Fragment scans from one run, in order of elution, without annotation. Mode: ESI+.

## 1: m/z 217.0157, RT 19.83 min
{"peakList": [[115.0941, 90], [121.0857, 32], [123.1553, 45], [129.0080, 106], [147.1063, 115], [155.1396, 217], [157.0481, 999], [157.9562, 80], [161.1905, 64], [173.1508, 283], [176.0883, 119], [185.1246, 39], [189.1688, 82], [199.1460, 341], [200.0553, 40]]}

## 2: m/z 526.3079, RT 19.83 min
{"peakList": [[95.0843, 56], [104.1057, 263], [106.0486, 999], [109.0997, 54], [120.9643, 191], [133.0843, 726], [133.9118, 37], [155.0084, 152], [157.0857, 36], [164.0064, 99], [177.1097, 122], [184.0707, 666], [185.0748, 207], [186.0751, 192], [250.2616, 39], [313.9141, 84], [331.9243, 48], [332.9333, 44], [341.3004, 901], [347.8178, 39], [354.2973, 94], [355.9233, 102], [363.2869, 88], [385.2682, 53], [390.1125, 39], [405.2379, 41], [444.5038, 40], [467.2493, 153], [469.6805, 37], [483.2415, 108], [484.8848, 45]]}

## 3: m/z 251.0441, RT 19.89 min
{"peakList": [[117.1473, 65], [123.1530, 102], [145.0646, 31], [149.1792, 33], [151.1567, 34], [153.1253, 36], [161.0823, 44], [167.1614, 52], [175.0227, 300], [177.1514, 44], [179.1655, 56], [187.0827, 31], [191.2105, 36], [193.1064, 81], [205.2239, 70], [207.1664, 143], [209.2108, 102], [223.2792, 45], [232.1875, 108], [233.2238, 999]]}

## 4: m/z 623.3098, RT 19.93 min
{"peakList": [[282.9367, 89], [381.3293, 36], [443.2596, 999], [477.3272, 35], [605.3122, 149]]}

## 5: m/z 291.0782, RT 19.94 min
{"peakList": [[127.1283, 32], [151.0829, 40], [161.1073, 67], [163.1349, 75], [179.1416, 81], [193.1008, 92], [205.1383, 46], [207.0476, 79], [214.9237, 56], [217.1524, 36], [219.2126, 61], [221.2647, 74], [231.1397, 35], [233.1671, 38], [235.0787, 251], [245.2509, 151], [247.0790, 74], [255.1828, 51], [256.2197, 44], [263.1691, 80], [273.2051, 999], [274.1907, 156]]}

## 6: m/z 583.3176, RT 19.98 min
{"peakList": [[95.0844, 79], [97.0997, 33], [98.9831, 104], [109.1003, 46], [123.1150, 67], [155.0085, 999], [219.1722, 44], [243.0202, 31], [267.2626, 42], [317.0597, 35], [341.3006, 566], [527.0986, 44]]}

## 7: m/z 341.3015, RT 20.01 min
{"peakList": [[95.1098, 131], [109.1124, 83], [117.1154, 49], [123.1312, 98], [125.1486, 57], [135.9507, 84], [137.1598, 91], [163.1792, 42], [177.1359, 38], [181.1074, 64], [193.0204, 102], [206.1618, 79], [209.0575, 34], [219.1392, 132], [221.0870, 218], [223.0742, 68], [229.2324, 47], [237.1156, 120], [241.1847, 59], [245.1907, 95], [247.0861, 46], [255.1194, 87], [263.2015, 74], [265.3088, 112], [267.2123, 522], [277.3268, 55], [281.1166, 256], [283.2332, 37], [284.1511, 40], [285.2896, 465], [295.2859, 83], [297.2907, 35], [299.3310, 60], [305.2104, 121], [323.1571, 999], [324.1407, 81]]}

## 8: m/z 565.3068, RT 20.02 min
{"peakList": [[95.0845, 87], [97.1001, 48], [98.9831, 127], [109.0270, 44], [109.0999, 67], [123.1153, 35], [133.0842, 47], [155.0085, 834], [193.0986, 44], [225.0128, 107], [267.2642, 39], [281.0386, 33], [341.3009, 999], [427.3348, 49]]}

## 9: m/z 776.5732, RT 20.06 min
{"peakList": [[184.0804, 162], [384.2243, 72], [392.2680, 41], [394.9930, 56], [415.3286, 70], [492.0300, 38], [492.9012, 51], [495.4896, 85], [538.5325, 35], [579.2905, 36], [591.6632, 999], [592.6311, 36], [608.5266, 36], [637.1322, 39], [655.3805, 48], [678.8074, 137], [688.2773, 43], [714.2949, 57], [740.3796, 49], [741.5358, 79], [758.5641, 319], [759.4855, 280]]}

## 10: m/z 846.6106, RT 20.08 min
{"peakList": [[547.6570, 43], [564.3043, 51], [661.6553, 999], [663.6139, 34], [666.3019, 48], [703.6025, 45], [748.5852, 37], [759.6244, 193], [761.8755, 107], [785.4519, 32], [787.7065, 62], [788.5873, 73], [828.5145, 260]]}

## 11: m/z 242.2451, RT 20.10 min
{"peakList": [[108.1225, 50], [114.0462, 38], [128.0856, 75], [150.1752, 75], [157.1658, 131], [162.1517, 83], [181.1437, 63], [182.1281, 272], [197.1552, 55], [200.0114, 86], [206.2365, 246], [210.2227, 64], [211.1038, 107], [224.1982, 999], [225.1511, 761]]}

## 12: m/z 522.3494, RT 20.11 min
{"peakList": [[104.1059, 430], [184.0710, 999], [504.3381, 86], [522.3482, 155]]}

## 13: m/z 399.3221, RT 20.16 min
{"peakList": [[199.0489, 105], [255.1946, 170], [257.2039, 76], [269.2251, 73], [271.1964, 98], [273.1777, 39], [285.2598, 35], [295.1510, 62], [296.3222, 31], [299.1491, 866], [325.3055, 42], [343.2137, 37], [353.4096, 51], [363.3594, 70], [371.3455, 31], [381.3394, 999]]}

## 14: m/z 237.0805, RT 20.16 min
{"peakList": [[116.9668, 790], [134.9771, 105], [195.0338, 999]]}

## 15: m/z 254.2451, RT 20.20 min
{"peakList": [[156.1325, 37], [163.1712, 30], [184.0229, 30], [198.1669, 34], [219.1392, 529], [236.1183, 107], [237.1046, 999]]}

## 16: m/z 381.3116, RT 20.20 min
{"peakList": [[95.0846, 32], [107.0845, 19], [109.1001, 52], [121.0996, 29], [123.1154, 23], [127.1104, 17], [133.0998, 13], [135.1149, 16], [137.1309, 16], [145.0993, 15], [147.1149, 27], [149.0942, 42], [149.1306, 21], [159.1151, 29], [161.0943, 22], [161.1305, 26], [163.1462, 17], [173.0939, 149], [173.1296, 18], [175.1096, 23], [199.1457, 14], [201.1247, 13], [205.1922, 14], [213.1611, 17], [215.1401, 16], [229.1555, 13], [233.2236, 15], [245.2234, 39], [253.1928, 14], [255.1713, 82], [259.2392, 28], [269.1867, 181], [323.2698, 22], [325.2477, 15], [363.2996, 69], [381.3107, 999]]}

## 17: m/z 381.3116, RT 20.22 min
{"peakList": [[149.1058, 73], [159.0899, 61], [173.0775, 197], [175.1921, 75], [199.0914, 98], [201.1283, 64], [203.0509, 63], [213.2077, 53], [215.1089, 78], [217.1208, 82], [219.1807, 74], [227.1383, 49], [229.2306, 58], [233.2406, 66], [239.2310, 58], [243.2178, 50], [245.1613, 135], [253.1795, 76], [255.1257, 463], [257.2334, 93], [259.2079, 108], [269.1065, 883], [271.1643, 78], [281.2764, 47], [285.2754, 71], [293.2411, 61], [295.2667, 68], [297.1568, 139], [307.2539, 50], [311.2808, 76], [321.1398, 57], [323.3015, 109], [325.2758, 166], [353.3694, 64], [363.3585, 999], [364.2692, 71]]}

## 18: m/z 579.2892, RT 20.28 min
{"peakList": [[117.0086, 113], [133.0992, 35], [147.0186, 72], [147.1149, 352], [151.0136, 36], [161.1305, 31], [162.9114, 33], [163.0133, 123], [189.1611, 67], [223.0489, 40], [279.0145, 115], [279.1106, 85], [297.0247, 73], [309.0248, 162], [311.0408, 41], [327.0355, 207], [331.1286, 37], [342.9845, 63], [372.9951, 115], [387.1891, 39], [391.0060, 999], [409.1117, 102], [433.1486, 73], [441.3490, 110], [465.1749, 99], [467.0361, 90], [519.3012, 54], [523.0970, 322], [549.1490, 118]]}

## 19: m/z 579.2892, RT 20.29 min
{"peakList": [[279.0971, 47], [309.0898, 42], [327.0214, 45], [335.1983, 35], [372.9645, 36], [391.0068, 326], [392.0481, 33], [409.1713, 58], [441.4426, 93], [465.1745, 999], [467.0923, 173], [468.0781, 34], [519.4033, 56], [520.5362, 42], [523.1152, 498], [524.2347, 102], [549.1642, 165], [560.6605, 57], [561.5057, 132], [562.3914, 51], [570.5337, 45], [579.2867, 205]]}

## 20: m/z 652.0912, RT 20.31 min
{"peakList": [[170.9577, 109], [219.1080, 74], [220.1013, 33], [595.2814, 107], [596.3171, 112], [633.7603, 36], [635.0640, 999]]}

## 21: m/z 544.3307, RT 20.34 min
{"peakList": [[104.1059, 507], [146.9800, 118], [339.2852, 65], [485.2578, 999], [544.3304, 76]]}

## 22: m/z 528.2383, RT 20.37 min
{"peakList": [[95.0481, 127], [95.0848, 38], [97.1001, 966], [104.1057, 62], [107.0475, 42], [109.1000, 44], [111.1155, 999], [123.1154, 35], [125.1309, 549], [133.0844, 95], [137.1303, 38], [139.1463, 184], [153.1613, 46], [193.1924, 65], [195.2079, 460], [201.1094, 227], [283.2592, 262], [290.2426, 71], [343.3048, 36], [353.2094, 42], [399.1641, 35], [469.2572, 34], [528.2361, 104]]}

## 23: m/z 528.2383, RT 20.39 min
{"peakList": [[125.1365, 30], [139.1151, 36], [195.1133, 410], [269.1542, 38], [283.2226, 78], [297.1282, 44], [328.1796, 31], [353.1686, 999], [510.5856, 310], [511.2613, 585]]}

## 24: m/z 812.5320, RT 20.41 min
{"peakList": [[207.8858, 999], [454.1524, 72], [513.1423, 55], [528.4222, 37], [575.8841, 37], [604.5770, 59], [605.6326, 658], [606.6724, 59], [607.3762, 38], [627.5924, 723], [645.6390, 154], [714.6813, 646], [715.4031, 41], [725.5789, 989], [726.5955, 56], [727.4282, 131], [728.4010, 53], [749.2251, 32], [753.7861, 35], [776.3198, 68], [780.5397, 38], [794.5675, 57], [796.0422, 34]]}

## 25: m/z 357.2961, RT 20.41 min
{"peakList": [[91.0532, 86], [105.0320, 48], [115.0376, 834], [126.8440, 30], [133.0474, 35], [164.0977, 34], [227.9219, 216], [237.9183, 54], [267.9645, 308], [279.9572, 51], [287.0043, 148], [288.0037, 41], [298.8430, 33], [316.8540, 999], [317.6858, 33], [317.8503, 36], [326.8490, 263], [329.2372, 36], [339.2617, 51]]}

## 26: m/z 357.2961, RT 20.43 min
{"peakList": [[71.0962, 47], [87.0424, 34], [113.0934, 106], [114.9685, 315], [132.8995, 236], [227.1177, 201], [245.1807, 999], [297.2389, 51], [301.1459, 45], [311.1973, 42], [339.2517, 291], [340.2875, 128]]}

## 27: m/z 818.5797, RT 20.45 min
{"peakList": [[253.1214, 32], [391.0160, 33], [465.4648, 68], [517.1993, 44], [519.0347, 53], [563.4214, 52], [617.6065, 57], [633.5914, 999], [634.4911, 33], [656.4472, 53], [689.0547, 61], [699.4117, 52], [702.5486, 41], [718.3041, 38], [731.5542, 292], [732.3054, 43], [733.3611, 226], [734.2555, 45], [735.7023, 31], [744.4771, 113], [758.5006, 116], [759.7747, 58], [768.5396, 85], [770.4999, 46], [774.2877, 74], [776.5503, 37], [782.4807, 43], [783.8741, 36], [796.5956, 93], [800.4834, 312], [801.7307, 270]]}

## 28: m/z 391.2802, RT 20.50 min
{"peakList": [[113.0813, 213], [148.9908, 688], [166.9922, 220], [181.0700, 67], [261.0842, 179], [279.0878, 999], [373.3910, 70]]}

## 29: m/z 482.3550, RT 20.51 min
{"peakList": [[104.1059, 999], [124.9984, 38], [133.0844, 64], [184.0710, 190], [283.1714, 32], [482.3538, 436]]}

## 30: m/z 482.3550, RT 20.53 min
{"peakList": [[104.0497, 416], [283.0683, 279], [341.2815, 73], [421.9897, 40], [423.2333, 35], [464.3344, 196], [465.3721, 999], [473.7903, 56]]}

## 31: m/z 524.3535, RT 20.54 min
{"peakList": [[104.1059, 360], [105.1090, 129], [184.0710, 999], [185.0745, 265], [186.0752, 183], [463.2138, 74], [506.3449, 113], [524.3552, 374]]}

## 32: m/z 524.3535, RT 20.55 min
{"peakList": [[184.0133, 220], [185.0348, 60], [186.0922, 35], [331.2043, 174], [339.3527, 69], [463.3451, 99], [473.4488, 163], [506.3808, 999], [507.4118, 297]]}

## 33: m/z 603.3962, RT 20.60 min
{"peakList": [[518.3710, 84], [543.1949, 52], [545.3350, 999], [558.1951, 33], [568.5422, 35], [585.3632, 165], [586.4236, 57]]}

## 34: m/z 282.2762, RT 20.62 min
{"peakList": [[121.0929, 41], [135.0763, 82], [211.1563, 309], [247.2116, 158], [252.1990, 999], [264.3267, 665], [265.2074, 470]]}

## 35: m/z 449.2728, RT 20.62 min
{"peakList": [[91.0533, 233], [97.0042, 37], [105.0323, 31], [105.0699, 31], [109.0997, 39], [115.0526, 38], [117.0087, 627], [117.0686, 999], [147.0189, 328], [147.1160, 32], [149.0343, 75], [165.0293, 199], [177.0174, 35], [179.0443, 67], [193.0983, 236], [213.0049, 109], [243.0152, 462], [255.1347, 539], [260.9880, 33], [358.8959, 30], [361.0914, 64], [365.1714, 30], [409.7809, 41], [417.1533, 71]]}

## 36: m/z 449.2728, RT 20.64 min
{"peakList": [[117.0865, 42], [193.1278, 143], [223.1720, 31], [241.1871, 37], [242.9998, 999], [243.8527, 38], [255.1545, 856], [256.2429, 43], [273.1331, 49], [342.3810, 31], [363.1363, 35], [364.0895, 57], [371.3566, 46], [389.3839, 36], [390.9753, 96], [392.4413, 62], [393.2284, 604], [404.3989, 39], [405.4729, 45], [407.1239, 41], [408.0527, 38], [417.2466, 246], [421.6577, 52], [431.3436, 491], [432.5083, 152]]}

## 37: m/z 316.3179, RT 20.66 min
{"peakList": [[106.1024, 128], [117.1026, 999], [117.9947, 665], [135.1786, 69], [165.0921, 35], [188.0894, 103], [193.0741, 70], [194.1396, 204], [196.1598, 287], [211.9066, 135], [220.0226, 91], [224.2846, 70], [229.1604, 54], [230.8864, 31], [232.1125, 41], [233.0841, 31], [239.1107, 61], [250.2539, 51], [257.0806, 72], [259.0787, 71], [260.1590, 79], [263.1881, 51], [272.2675, 63], [298.1285, 998], [299.1823, 207], [306.2467, 32]]}

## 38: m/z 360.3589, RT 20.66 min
{"peakList": [[119.0843, 802], [240.2657, 341], [360.3586, 999]]}

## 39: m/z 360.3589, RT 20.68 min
{"peakList": [[119.0350, 360], [240.2339, 999], [242.2862, 48], [342.2913, 35]]}

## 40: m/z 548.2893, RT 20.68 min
{"peakList": [[120.9647, 118], [176.9902, 46], [184.0710, 547], [189.9852, 37], [195.0005, 81], [207.9955, 279], [341.3011, 495], [381.2926, 46], [443.2473, 246], [461.2582, 999], [548.2889, 67]]}

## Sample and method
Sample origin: Homo sapiens
Instrument: LTQ Orbitrap Velos
Preparation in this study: MPLEx chloroform/methanol extraction of cell monolayers; lipid (organic) phase analysed by LC-MS/MS on an LTQ Orbitrap Velos, positive mode, C18 (HSST3) column.
This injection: treatment: mock infection; strain: Calu-3; time: 24 h; extract: MPLEx chloroform/methanol, organic phase (lipids); method: lipidomics LC-MS/MS, positive mode, C18 column, LTQ Orbitrap Velos; material: cultured lung cells, lipid extract
Data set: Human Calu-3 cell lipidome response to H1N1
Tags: omics, lipidomics, H7N9
Accession: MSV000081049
